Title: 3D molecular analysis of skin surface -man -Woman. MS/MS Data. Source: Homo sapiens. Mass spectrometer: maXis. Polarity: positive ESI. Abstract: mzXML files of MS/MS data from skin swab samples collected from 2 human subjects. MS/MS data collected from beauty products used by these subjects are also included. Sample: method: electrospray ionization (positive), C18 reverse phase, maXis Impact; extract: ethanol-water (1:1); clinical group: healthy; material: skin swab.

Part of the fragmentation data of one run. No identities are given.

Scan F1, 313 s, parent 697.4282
697.424 | 100%; 679.433 | 44%; 646.303 | 41%; 641.349 | 35%; 633.121 | 47%; 581.761 | 43%; 576.312 | 36%; 553.669 | 37%; 512.243 | 56%; 511.352 | 35%; 509.318 | 99%; 507.295 | 35%; 479.072 | 36%; 441.212 | 45%; 424.978 | 37%; 378.192 | 40%; 333.167 | 58%; 331.183 | 36%; 300.197 | 45%; 264.185 | 45%; 247.207 | 44%; 243.138 | 45%; 189.131 | 46%; 171.129 | 35%; 144.015 | 46%; 133.087 | 35%; 122.104 | 35%; 107.080 | 35%

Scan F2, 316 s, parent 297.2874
297.286 | 100%; 295.246 | 15%; 281.116 | 13%; 268.268 | 13%; 261.221 | 18%; 257.238 | 34%; 254.044 | 9%; 253.261 | 33%; 251.159 | 16%; 250.245 | 20%; 240.240 | 18%; 239.164 | 12%; 239.121 | 9%; 214.144 | 19%; 214.054 | 26%; 209.096 | 22%; 195.100 | 24%; 187.174 | 16%; 178.986 | 12%; 171.098 | 14%; 162.139 | 17%; 155.106 | 23%; 153.130 | 14%; 151.142 | 20%; 136.070 | 23%; 125.089 | 18%; 121.101 | 18%; 112.101 | 19%

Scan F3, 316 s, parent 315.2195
313.225 | 57%; 300.063 | 50%; 299.071 | 70%; 297.234 | 70%; 296.211 | 46%; 295.225 | 64%; 283.128 | 43%; 280.229 | 80%; 279.244 | 55%; 279.220 | 61%; 275.059 | 73%; 271.156 | 48%; 268.140 | 30%; 266.120 | 86%; 264.217 | 50%; 257.107 | 66%; 253.210 | 18%; 250.220 | 48%; 235.207 | 68%; 216.932 | 100%; 214.066 | 66%; 208.257 | 91%; 198.108 | 62%; 190.068 | 95%; 173.190 | 86%; 172.933 | 27%; 165.117 | 73%; 120.931 | 9%

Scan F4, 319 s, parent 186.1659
186.165 | 100%; 184.110 | 38%; 172.094 | 23%; 169.084 | 25%; 148.070 | 8%; 145.949 | 21%; 144.987 | 24%; 143.989 | 35%; 142.123 | 51%; 128.102 | 29%; 116.948 | 26%

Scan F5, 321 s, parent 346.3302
346.329 | 100%; 259.080 | 8%; 247.129 | 13%; 237.226 | 9%; 231.144 | 8%; 213.260 | 2%; 205.118 | 11%; 204.984 | 9%; 198.085 | 13%; 197.112 | 11%; 193.123 | 9%; 185.132 | 12%; 183.174 | 11%; 123.078 | 12%; 78.081 | 9%

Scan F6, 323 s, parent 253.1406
253.139 | 100%; 251.263 | 17%; 251.162 | 14%; 235.164 | 15%; 234.122 | 18%; 214.153 | 24%; 211.972 | 17%; 209.162 | 17%; 194.009 | 12%; 192.211 | 18%; 156.981 | 16%; 142.116 | 17%; 129.136 | 8%; 94.860 | 13%

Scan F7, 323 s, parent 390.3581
390.355 | 100%; 388.662 | 11%; 388.478 | 19%; 388.236 | 15%; 373.285 | 13%; 372.705 | 21%; 369.190 | 17%; 363.018 | 19%; 359.082 | 14%; 354.032 | 16%; 344.167 | 21%; 335.218 | 13%; 333.156 | 18%; 329.132 | 14%; 328.317 | 15%; 324.226 | 15%; 320.168 | 17%; 282.274 | 14%; 258.219 | 11%; 240.257 | 15%; 233.078 | 11%; 229.155 | 16%; 197.237 | 19%; 185.132 | 12%; 172.810 | 26%; 167.033 | 15%; 149.026 | 17%; 131.876 | 16%

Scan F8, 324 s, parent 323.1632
323.159 | 60%; 321.302 | 13%; 321.245 | 13%; 321.203 | 100%; 289.133 | 13%; 287.165 | 13%; 285.270 | 14%; 265.234 | 15%; 260.173 | 14%; 249.097 | 16%; 243.101 | 16%; 221.099 | 16%; 208.084 | 13%; 194.120 | 13%; 190.087 | 13%; 185.053 | 14%; 177.087 | 22%; 176.079 | 26%; 171.074 | 16%; 165.092 | 18%; 160.132 | 13%; 158.067 | 13%; 153.017 | 14%; 147.076 | 12%; 140.062 | 14%; 138.062 | 12%; 133.060 | 20%; 107.043 | 36%

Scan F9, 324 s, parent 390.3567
390.359 | 100%; 380.781 | 28%; 376.198 | 29%; 371.154 | 27%; 370.220 | 25%; 352.218 | 29%; 348.133 | 23%; 346.668 | 24%; 331.186 | 26%; 300.928 | 24%; 293.177 | 26%; 285.133 | 24%; 273.810 | 25%; 257.155 | 24%; 255.263 | 21%; 253.090 | 24%; 248.134 | 32%; 241.991 | 21%; 227.045 | 22%; 168.040 | 30%; 153.090 | 25%; 151.090 | 29%; 150.023 | 22%; 149.035 | 22%; 107.052 | 29%; 102.086 | 22%; 99.079 | 23%; 91.053 | 22%

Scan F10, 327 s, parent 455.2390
455.239 | 100%; 453.342 | 18%; 453.308 | 19%; 453.257 | 18%; 453.210 | 17%; 453.138 | 15%; 446.419 | 15%; 440.243 | 17%; 421.237 | 15%; 415.393 | 14%; 395.207 | 16%; 393.223 | 19%; 360.233 | 21%; 358.679 | 25%; 351.203 | 19%; 350.376 | 23%; 346.172 | 24%; 337.240 | 19%; 275.198 | 18%; 274.093 | 18%; 261.125 | 18%; 250.132 | 19%; 223.107 | 17%; 219.189 | 18%; 209.050 | 16%; 208.096 | 23%; 200.961 | 27%; 176.214 | 14%

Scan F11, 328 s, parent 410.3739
410.372 | 100%; 407.232 | 13%; 379.192 | 16%; 377.349 | 13%; 377.133 | 16%; 376.387 | 13%; 369.095 | 15%; 367.053 | 15%; 361.000 | 13%; 350.152 | 12%; 340.691 | 14%; 320.933 | 14%; 314.098 | 12%; 309.285 | 13%; 287.049 | 16%; 277.322 | 14%; 277.206 | 12%; 204.978 | 15%; 197.165 | 15%; 196.205 | 13%; 196.083 | 18%; 187.102 | 12%; 184.907 | 11%; 167.010 | 12%; 137.024 | 16%; 125.022 | 14%; 114.114 | 13%; 105.068 | 11%

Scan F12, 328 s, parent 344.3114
342.310 | 24%; 327.310 | 27%; 326.295 | 28%; 326.204 | 19%; 311.258 | 14%; 310.301 | 16%; 309.288 | 29%; 308.297 | 100%; 306.269 | 22%; 298.070 | 18%; 292.268 | 13%; 291.272 | 13%; 280.259 | 14%; 278.291 | 43%; 276.269 | 18%; 271.257 | 15%; 263.280 | 13%; 258.712 | 21%; 243.253 | 19%; 243.228 | 21%; 242.267 | 21%; 202.111 | 15%; 201.156 | 21%; 181.119 | 14%; 171.103 | 20%; 161.853 | 18%; 143.100 | 21%; 123.065 | 15%

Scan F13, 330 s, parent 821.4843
819.502 | 99%; 819.486 | 51%; 819.415 | 61%; 819.016 | 55%; 818.435 | 100%; 817.786 | 64%; 817.126 | 51%; 778.202 | 49%; 760.643 | 60%; 747.757 | 56%; 727.404 | 53%; 692.349 | 53%; 691.229 | 51%; 668.297 | 51%; 646.384 | 53%; 645.893 | 51%; 632.846 | 55%; 580.365 | 51%; 536.346 | 51%; 509.261 | 60%; 500.195 | 53%; 401.286 | 58%; 388.325 | 60%; 365.221 | 69%; 349.192 | 65%; 309.176 | 49%; 249.157 | 51%; 206.134 | 56%

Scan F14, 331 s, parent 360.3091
360.309 | 100%; 343.245 | 10%; 340.662 | 12%; 325.033 | 5%; 323.274 | 18%; 322.995 | 14%; 322.280 | 4%; 321.652 | 21%; 320.835 | 12%; 317.206 | 4%; 308.893 | 12%; 292.248 | 13%; 275.119 | 15%; 267.270 | 15%; 255.230 | 17%; 242.022 | 10%; 241.119 | 19%; 219.148 | 11%; 203.199 | 13%; 201.142 | 19%; 201.119 | 16%; 150.963 | 9%; 149.831 | 17%; 149.060 | 7%; 146.151 | 14%; 134.995 | 10%; 114.086 | 14%; 105.068 | 16%

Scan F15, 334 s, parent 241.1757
241.177 | 100%; 239.087 | 9%; 223.163 | 11%; 223.131 | 12%; 216.170 | 10%; 199.115 | 16%; 198.955 | 9%; 185.191 | 8%; 179.066 | 11%; 178.999 | 5%; 177.135 | 10%; 171.025 | 11%; 165.121 | 12%; 156.137 | 20%

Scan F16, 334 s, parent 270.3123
270.314 | 100%; 268.273 | 16%; 268.123 | 21%; 256.725 | 21%; 255.209 | 4%; 253.134 | 17%; 247.295 | 17%; 242.152 | 18%; 231.132 | 16%; 231.081 | 21%; 205.058 | 8%; 192.107 | 14%; 182.789 | 24%; 169.996 | 16%; 157.982 | 21%; 114.947 | 15%

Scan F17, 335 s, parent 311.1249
311.124 | 100%; 309.337 | 15%; 309.190 | 10%; 307.168 | 21%; 293.212 | 26%; 293.160 | 23%; 273.178 | 16%; 268.250 | 12%; 263.891 | 26%; 258.856 | 18%; 257.903 | 14%; 253.074 | 14%; 229.191 | 14%; 228.956 | 9%; 227.072 | 11%; 221.081 | 15%; 215.887 | 14%; 179.066 | 21%; 172.138 | 15%; 170.116 | 20%; 154.119 | 9%; 142.935 | 67%; 126.117 | 20%; 118.081 | 21%; 117.051 | 19%; 108.878 | 12%; 107.085 | 21%; 91.051 | 15%

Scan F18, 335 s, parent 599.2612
599.257 | 100%; 597.412 | 23%; 597.311 | 23%; 595.356 | 24%; 581.920 | 28%; 581.346 | 21%; 511.361 | 20%; 463.748 | 26%; 425.282 | 21%; 338.279 | 39%; 337.268 | 86%; 312.130 | 22%; 311.120 | 21%; 309.201 | 25%; 287.113 | 22%; 231.163 | 27%; 231.138 | 25%; 227.123 | 21%; 221.135 | 24%; 217.844 | 21%; 163.106 | 18%; 156.949 | 31%; 153.892 | 19%; 144.936 | 20%; 142.938 | 24%; 123.107 | 19%; 118.991 | 31%; 109.096 | 21%

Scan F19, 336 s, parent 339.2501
339.249 | 68%; 337.266 | 6%; 337.238 | 10%; 337.206 | 11%; 337.104 | 100%; 320.169 | 13%; 319.180 | 11%; 309.120 | 15%; 307.251 | 13%; 300.166 | 10%; 299.167 | 38%; 293.252 | 13%; 292.224 | 10%; 288.896 | 11%; 281.175 | 12%; 277.219 | 13%; 243.958 | 12%; 216.106 | 13%; 213.040 | 15%; 204.090 | 9%; 187.964 | 13%; 187.149 | 10%; 172.128 | 5%; 167.100 | 5%; 127.071 | 12%

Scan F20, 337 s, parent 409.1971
409.198 | 100%; 407.231 | 10%; 407.195 | 11%; 393.349 | 12%; 391.284 | 9%; 391.221 | 12%; 390.202 | 10%; 375.249 | 12%; 373.236 | 11%; 369.133 | 9%; 346.298 | 8%; 318.082 | 7%; 305.176 | 10%; 294.286 | 14%; 289.123 | 8%; 278.181 | 9%; 277.106 | 9%; 267.124 | 10%; 257.047 | 10%; 256.062 | 12%; 245.147 | 8%; 217.199 | 8%; 217.164 | 11%; 204.147 | 7%; 173.090 | 12%; 171.088 | 7%; 141.168 | 10%; 121.950 | 9%

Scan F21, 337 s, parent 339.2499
339.254 | 35%; 337.239 | 15%; 337.102 | 100%; 323.174 | 14%; 323.110 | 15%; 321.156 | 13%; 317.178 | 21%; 313.386 | 16%; 310.283 | 18%; 305.176 | 11%; 305.103 | 10%; 303.163 | 19%; 301.170 | 12%; 300.166 | 14%; 299.167 | 41%; 293.208 | 12%; 282.208 | 14%; 247.721 | 19%; 240.767 | 20%; 232.899 | 10%; 219.109 | 16%; 198.122 | 17%; 191.164 | 19%; 191.109 | 24%; 174.105 | 21%; 153.088 | 19%; 139.107 | 14%; 96.026 | 19%

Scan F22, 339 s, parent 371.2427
371.242 | 100%; 369.257 | 27%; 369.222 | 19%; 368.732 | 21%; 351.352 | 13%; 333.163 | 16%; 331.172 | 15%; 328.187 | 14%; 323.174 | 14%; 313.118 | 14%; 312.125 | 14%; 276.279 | 13%; 268.257 | 44%; 268.166 | 15%; 262.245 | 17%; 259.314 | 13%; 255.231 | 79%; 240.165 | 14%; 238.226 | 13%; 209.053 | 17%; 197.137 | 13%; 181.835 | 15%; 171.096 | 15%; 164.188 | 14%; 137.091 | 13%; 125.091 | 13%; 109.094 | 16%; 94.011 | 18%

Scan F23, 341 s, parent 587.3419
587.339 | 100%; 585.478 | 69%; 585.325 | 90%; 574.297 | 36%; 569.336 | 64%; 569.272 | 34%; 567.294 | 38%; 567.237 | 36%; 525.378 | 37%; 525.347 | 37%; 518.310 | 44%; 511.073 | 35%; 495.745 | 39%; 471.359 | 34%; 468.719 | 45%; 455.229 | 37%; 429.268 | 38%; 399.235 | 61%; 324.291 | 39%; 254.142 | 47%; 227.127 | 40%; 225.151 | 36%; 166.093 | 39%; 133.085 | 37%; 130.931 | 55%; 121.066 | 43%; 93.068 | 44%; 91.004 | 43%

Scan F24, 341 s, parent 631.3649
631.369 | 100%; 629.471 | 25%; 629.389 | 23%; 629.324 | 21%; 613.385 | 21%; 611.342 | 21%; 596.303 | 23%; 594.322 | 21%; 587.386 | 21%; 526.191 | 21%; 517.309 | 26%; 513.189 | 23%; 499.247 | 26%; 490.164 | 23%; 461.218 | 22%; 445.263 | 24%; 434.782 | 27%; 337.225 | 20%; 263.238 | 22%; 254.145 | 24%; 248.141 | 21%; 227.129 | 24%; 217.099 | 22%; 193.120 | 24%; 178.106 | 32%; 177.108 | 22%; 167.180 | 26%; 123.043 | 31%

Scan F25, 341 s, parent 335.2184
335.217 | 100%; 333.315 | 14%; 333.201 | 44%; 332.658 | 7%; 315.224 | 22%; 301.975 | 29%; 296.039 | 8%; 294.808 | 13%; 293.174 | 17%; 290.176 | 15%; 283.195 | 13%; 283.091 | 19%; 277.955 | 26%; 264.706 | 16%; 259.275 | 18%; 256.090 | 24%; 253.068 | 18%; 230.123 | 14%; 227.165 | 20%; 219.280 | 17%; 211.069 | 16%; 196.819 | 25%; 164.139 | 19%

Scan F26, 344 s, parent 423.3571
423.360 | 33%; 421.286 | 29%; 421.237 | 23%; 417.223 | 12%; 415.194 | 23%; 414.144 | 14%; 394.443 | 29%; 384.160 | 17%; 382.161 | 12%; 366.229 | 15%; 357.210 | 13%; 356.999 | 17%; 337.156 | 20%; 337.108 | 12%; 335.907 | 12%; 321.305 | 14%; 320.292 | 100%; 320.047 | 16%; 305.238 | 14%; 296.067 | 17%; 270.095 | 15%; 241.125 | 17%; 219.103 | 19%; 186.097 | 21%; 185.956 | 12%; 185.078 | 26%; 167.102 | 14%; 117.068 | 15%

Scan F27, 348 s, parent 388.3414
388.343 | 100%; 386.334 | 7%; 386.168 | 4%; 385.362 | 4%; 380.953 | 4%; 373.199 | 5%; 357.173 | 4%; 356.308 | 5%; 351.270 | 4%; 348.211 | 5%; 320.710 | 3%; 314.232 | 4%; 311.367 | 4%; 301.250 | 4%; 283.078 | 3%; 282.258 | 3%; 281.339 | 5%; 271.225 | 5%; 270.248 | 11%; 269.249 | 30%; 259.176 | 3%; 249.139 | 4%; 219.106 | 3%; 210.110 | 4%; 209.251 | 4%; 197.126 | 4%; 155.134 | 5%; 137.098 | 7%

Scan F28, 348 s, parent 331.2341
329.212 | 35%; 315.192 | 33%; 297.239 | 17%; 293.171 | 19%; 290.149 | 33%; 274.176 | 38%; 273.135 | 26%; 272.879 | 30%; 272.212 | 28%; 271.894 | 16%; 271.202 | 100%; 254.209 | 35%; 219.109 | 31%; 150.082 | 27%

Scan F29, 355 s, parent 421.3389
421.339 | 100%; 419.388 | 17%; 419.281 | 11%; 419.206 | 10%; 419.157 | 12%; 417.114 | 9%; 414.160 | 9%; 400.159 | 11%; 399.200 | 10%; 376.028 | 10%; 364.354 | 12%; 363.352 | 16%; 355.137 | 10%; 354.047 | 13%; 349.262 | 15%; 339.238 | 9%; 335.222 | 11%; 318.272 | 13%; 317.667 | 11%; 312.151 | 12%; 297.291 | 9%; 290.207 | 13%; 261.137 | 10%; 235.097 | 11%; 219.068 | 11%; 166.129 | 17%; 153.024 | 12%; 135.113 | 16%

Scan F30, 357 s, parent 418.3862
418.389 | 100%; 403.314 | 4%; 401.733 | 4%; 401.195 | 5%; 398.278 | 4%; 394.925 | 3%; 394.182 | 3%; 389.184 | 3%; 384.300 | 4%; 371.189 | 3%; 365.407 | 6%; 357.323 | 3%; 314.327 | 4%; 313.324 | 6%; 312.327 | 16%; 280.299 | 4%; 268.297 | 4%; 267.198 | 4%; 251.980 | 4%; 246.835 | 4%; 208.897 | 3%; 208.107 | 3%; 201.204 | 4%; 197.003 | 4%; 181.125 | 4%; 135.000 | 3%; 115.092 | 4%; 102.087 | 4%

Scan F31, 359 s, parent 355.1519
355.152 | 100%; 353.291 | 10%; 353.215 | 11%; 338.344 | 12%; 336.236 | 11%; 331.191 | 20%; 315.182 | 8%; 314.684 | 10%; 314.188 | 19%; 313.213 | 14%; 313.181 | 44%; 309.862 | 8%; 296.297 | 35%; 288.693 | 9%; 271.096 | 9%; 270.128 | 9%; 269.245 | 11%; 267.280 | 10%; 263.235 | 8%; 255.174 | 9%; 236.901 | 15%; 231.731 | 9%; 224.133 | 9%; 220.221 | 13%; 163.032 | 8%; 159.107 | 7%; 151.112 | 10%; 111.115 | 10%

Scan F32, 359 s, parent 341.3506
341.353 | 100%; 339.333 | 7%; 339.286 | 5%; 339.257 | 8%; 339.212 | 9%; 339.132 | 5%; 331.708 | 9%; 327.207 | 4%; 323.260 | 6%; 322.105 | 5%; 321.209 | 4%; 319.966 | 4%; 297.292 | 12%; 296.292 | 10%; 294.931 | 3%; 293.985 | 2%; 281.249 | 5%; 279.194 | 8%; 233.191 | 8%; 227.807 | 9%; 217.064 | 5%; 196.188 | 4%; 171.088 | 8%; 154.149 | 7%; 137.040 | 12%; 106.049 | 5%

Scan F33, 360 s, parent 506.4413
506.441 | 100%; 504.440 | 16%; 503.321 | 26%; 495.869 | 22%; 475.312 | 20%; 439.245 | 18%; 424.130 | 17%; 411.169 | 18%; 408.220 | 15%; 389.231 | 17%; 382.235 | 20%; 373.243 | 19%; 373.197 | 22%; 368.159 | 23%; 358.230 | 18%; 357.146 | 16%; 353.018 | 22%; 349.229 | 16%; 279.204 | 25%; 277.789 | 16%; 277.010 | 16%; 237.140 | 19%; 228.201 | 26%; 209.156 | 16%; 202.980 | 17%; 172.104 | 19%; 166.080 | 19%; 103.086 | 16%

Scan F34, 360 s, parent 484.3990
484.396 | 100%; 482.261 | 27%; 472.193 | 36%; 465.313 | 27%; 455.246 | 34%; 444.248 | 29%; 444.181 | 32%; 442.186 | 37%; 441.183 | 35%; 423.650 | 32%; 408.309 | 31%; 383.158 | 28%; 375.191 | 35%; 369.125 | 31%; 358.671 | 35%; 356.152 | 34%; 345.165 | 32%; 330.111 | 34%; 296.289 | 35%; 261.230 | 35%; 245.140 | 40%; 243.209 | 27%; 227.117 | 35%; 225.973 | 36%; 212.195 | 35%; 121.099 | 32%; 107.078 | 38%; 98.891 | 29%

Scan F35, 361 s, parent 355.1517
355.153 | 100%; 353.209 | 6%; 348.739 | 6%; 340.310 | 7%; 338.336 | 11%; 337.279 | 6%; 335.295 | 6%; 331.191 | 12%; 313.184 | 10%; 311.247 | 6%; 303.298 | 6%; 297.294 | 6%; 297.167 | 9%; 296.295 | 10%; 295.738 | 7%; 283.262 | 7%; 279.230 | 10%; 271.939 | 8%; 250.113 | 8%; 226.856 | 6%; 221.923 | 7%; 208.084 | 8%; 191.839 | 10%; 185.145 | 8%; 173.926 | 6%; 149.130 | 8%; 108.077 | 7%; 101.056 | 8%

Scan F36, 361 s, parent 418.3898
418.387 | 100%; 416.356 | 9%; 416.257 | 7%; 414.274 | 6%; 372.897 | 6%; 360.248 | 5%; 359.150 | 5%; 358.144 | 6%; 357.349 | 5%; 357.149 | 5%; 356.688 | 6%; 356.354 | 15%; 339.667 | 8%; 316.221 | 6%; 313.347 | 6%; 312.893 | 7%; 312.325 | 15%; 298.311 | 6%; 229.058 | 5%; 225.760 | 6%; 173.098 | 6%; 151.110 | 6%; 148.024 | 7%; 147.040 | 6%; 145.023 | 5%; 132.102 | 6%; 102.086 | 6%; 99.043 | 8%

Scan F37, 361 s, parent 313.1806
311.315 | 28%; 311.258 | 59%; 311.195 | 48%; 309.099 | 81%; 298.318 | 28%; 296.190 | 57%; 295.229 | 52%; 276.212 | 76%; 274.054 | 61%; 272.140 | 30%; 268.273 | 94%; 261.211 | 96%; 253.217 | 78%; 223.056 | 57%; 215.054 | 83%; 196.093 | 72%; 179.140 | 72%; 169.900 | 9%; 135.039 | 85%; 116.057 | 61%; 110.907 | 83%; 93.116 | 100%

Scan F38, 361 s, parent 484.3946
484.395 | 100%; 482.375 | 13%; 481.428 | 15%; 481.312 | 15%; 481.187 | 20%; 469.327 | 17%; 463.323 | 16%; 458.824 | 16%; 447.808 | 14%; 447.210 | 18%; 443.284 | 16%; 443.180 | 14%; 442.174 | 13%; 439.325 | 15%; 415.230 | 16%; 406.734 | 16%; 406.124 | 19%; 378.270 | 15%; 357.151 | 18%; 327.218 | 16%; 281.256 | 24%; 245.150 | 18%; 227.201 | 15%; 227.120 | 17%; 201.091 | 15%; 189.125 | 15%; 189.049 | 13%; 179.146 | 15%

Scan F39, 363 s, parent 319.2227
319.221 | 100%; 317.178 | 27%; 317.107 | 26%; 302.218 | 25%; 301.211 | 46%; 275.139 | 11%; 264.201 | 29%; 257.232 | 23%; 257.146 | 31%; 257.069 | 33%; 248.119 | 29%; 238.189 | 12%; 238.082 | 10%; 235.128 | 24%; 172.849 | 34%; 136.021 | 28%; 106.084 | 38%

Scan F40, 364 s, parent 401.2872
401.290 | 100%; 399.353 | 39%; 399.304 | 11%; 399.270 | 11%; 384.304 | 17%; 383.295 | 11%; 372.172 | 11%; 343.234 | 14%; 343.186 | 13%; 341.312 | 16%; 341.239 | 13%; 341.162 | 17%; 339.260 | 12%; 339.132 | 13%; 298.297 | 14%; 297.295 | 31%; 296.294 | 90%; 281.242 | 18%; 258.034 | 13%; 239.238 | 13%; 238.878 | 12%; 238.254 | 15%; 238.036 | 20%; 199.162 | 11%; 166.165 | 15%; 142.988 | 13%; 136.121 | 15%; 132.077 | 14%

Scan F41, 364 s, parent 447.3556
447.354 | 93%; 445.799 | 13%; 445.423 | 11%; 445.373 | 15%; 445.315 | 100%; 429.351 | 11%; 406.839 | 15%; 403.366 | 19%; 390.371 | 15%; 387.831 | 15%; 387.197 | 15%; 386.234 | 10%; 365.133 | 14%; 363.212 | 18%; 355.152 | 29%; 344.282 | 10%; 341.232 | 15%; 326.276 | 14%; 326.168 | 14%; 319.219 | 11%; 319.183 | 13%; 298.180 | 19%; 274.917 | 12%; 235.097 | 12%; 185.110 | 14%; 155.094 | 18%; 147.125 | 26%; 141.017 | 16%

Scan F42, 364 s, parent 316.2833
316.284 | 100%; 314.334 | 64%; 314.271 | 56%; 314.246 | 53%; 314.165 | 53%; 308.683 | 92%; 301.350 | 67%; 299.312 | 55%; 299.277 | 61%; 298.314 | 56%; 298.266 | 61%; 285.816 | 79%; 263.077 | 59%; 256.224 | 52%; 255.225 | 53%; 255.003 | 58%; 247.073 | 74%; 235.097 | 58%; 196.972 | 61%; 179.111 | 82%; 171.090 | 77%; 156.003 | 56%; 153.017 | 52%; 149.057 | 70%; 147.113 | 79%; 143.100 | 59%; 129.841 | 79%; 106.085 | 53%

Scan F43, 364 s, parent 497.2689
497.273 | 100%; 495.364 | 28%; 495.324 | 30%; 494.326 | 37%; 488.237 | 28%; 479.343 | 32%; 453.697 | 29%; 441.179 | 28%; 434.297 | 34%; 431.039 | 44%; 421.245 | 29%; 419.997 | 40%; 369.149 | 31%; 364.339 | 36%; 359.029 | 29%; 358.901 | 27%; 357.241 | 28%; 353.182 | 34%; 340.236 | 35%; 276.139 | 32%; 227.201 | 51%; 215.022 | 29%; 184.077 | 29%; 181.085 | 34%; 149.091 | 28%; 135.859 | 28%; 125.100 | 42%; 115.047 | 26%

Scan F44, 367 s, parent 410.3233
410.321 | 100%; 408.361 | 14%; 408.321 | 13%; 408.184 | 13%; 407.674 | 15%; 407.300 | 14%; 393.693 | 12%; 392.162 | 14%; 391.193 | 16%; 384.199 | 17%; 381.155 | 18%; 371.327 | 13%; 371.220 | 19%; 371.163 | 18%; 354.335 | 15%; 353.987 | 22%; 333.265 | 15%; 314.197 | 24%; 295.264 | 16%; 295.147 | 17%; 291.085 | 14%; 281.256 | 17%; 254.075 | 13%; 195.033 | 22%; 133.076 | 11%; 132.095 | 16%; 127.071 | 20%; 107.078 | 11%

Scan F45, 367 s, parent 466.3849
466.387 | 100%; 464.422 | 12%; 463.410 | 15%; 463.319 | 14%; 461.183 | 12%; 459.536 | 16%; 451.327 | 14%; 443.200 | 12%; 431.783 | 15%; 410.096 | 11%; 400.179 | 13%; 392.903 | 13%; 383.158 | 16%; 372.003 | 11%; 368.709 | 22%; 365.145 | 15%; 359.026 | 11%; 357.162 | 12%; 319.364 | 15%; 295.167 | 13%; 280.979 | 19%; 242.282 | 11%; 236.984 | 15%; 233.088 | 13%; 205.934 | 20%; 191.167 | 10%; 157.081 | 19%; 153.880 | 12%

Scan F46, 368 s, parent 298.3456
298.345 | 100%; 296.817 | 2%; 283.322 | 9%; 283.262 | 8%; 281.249 | 9%; 275.257 | 7%; 257.248 | 8%; 253.074 | 6%; 209.190 | 7%; 183.099 | 7%; 175.107 | 5%; 143.104 | 8%; 135.111 | 8%; 109.101 | 7%; 107.080 | 8%; 100.076 | 7%; 82.949 | 6%

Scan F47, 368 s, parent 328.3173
313.213 | 30%; 313.171 | 43%; 312.298 | 28%; 312.224 | 5%; 311.310 | 100%; 310.310 | 97%; 308.973 | 28%; 285.274 | 43%; 285.167 | 34%; 281.307 | 26%; 280.016 | 32%; 268.130 | 26%; 266.987 | 33%; 257.248 | 26%; 255.126 | 38%; 237.128 | 28%; 190.999 | 35%; 107.083 | 30%

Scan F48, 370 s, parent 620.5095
620.509 | 100%; 618.356 | 41%; 606.797 | 24%; 603.414 | 20%; 586.812 | 26%; 579.133 | 17%; 577.136 | 23%; 572.372 | 21%; 572.258 | 24%; 561.376 | 22%; 541.321 | 24%; 525.273 | 22%; 515.089 | 19%; 385.276 | 19%; 334.818 | 20%; 320.172 | 22%; 307.279 | 20%; 304.311 | 17%; 282.141 | 17%; 272.087 | 22%; 177.116 | 23%; 155.096 | 18%; 152.058 | 25%; 149.021 | 20%; 138.085 | 22%; 133.009 | 19%; 107.080 | 20%; 102.066 | 20%

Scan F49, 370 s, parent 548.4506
548.450 | 100%; 545.287 | 27%; 543.123 | 25%; 530.364 | 25%; 527.319 | 32%; 522.818 | 33%; 518.549 | 28%; 478.214 | 31%; 468.542 | 31%; 467.513 | 25%; 430.720 | 25%; 425.114 | 24%; 419.218 | 25%; 412.393 | 29%; 373.266 | 33%; 348.367 | 32%; 293.170 | 33%; 267.101 | 31%; 252.134 | 30%; 248.137 | 29%; 219.843 | 29%; 202.145 | 34%; 175.106 | 28%; 150.970 | 24%; 149.057 | 35%; 141.024 | 24%; 139.072 | 34%; 105.029 | 27%

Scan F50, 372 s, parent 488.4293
488.428 | 100%; 485.290 | 6%; 474.930 | 10%; 471.321 | 12%; 454.333 | 7%; 451.308 | 6%; 434.744 | 7%; 431.171 | 7%; 419.197 | 9%; 415.177 | 6%; 411.157 | 6%; 393.148 | 7%; 384.261 | 9%; 381.224 | 6%; 360.225 | 6%; 343.256 | 6%; 331.259 | 6%; 331.212 | 6%; 317.209 | 7%; 304.120 | 6%; 286.126 | 6%; 244.160 | 7%; 240.983 | 7%; 232.854 | 7%; 226.152 | 6%; 225.160 | 7%; 208.202 | 6%; 134.995 | 6%

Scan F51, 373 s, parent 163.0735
163.073 | 100%; 161.109 | 11%; 132.068 | 10%; 131.963 | 10%; 106.034 | 11%; 105.030 | 54%; 88.068 | 3%; 88.023 | 13%
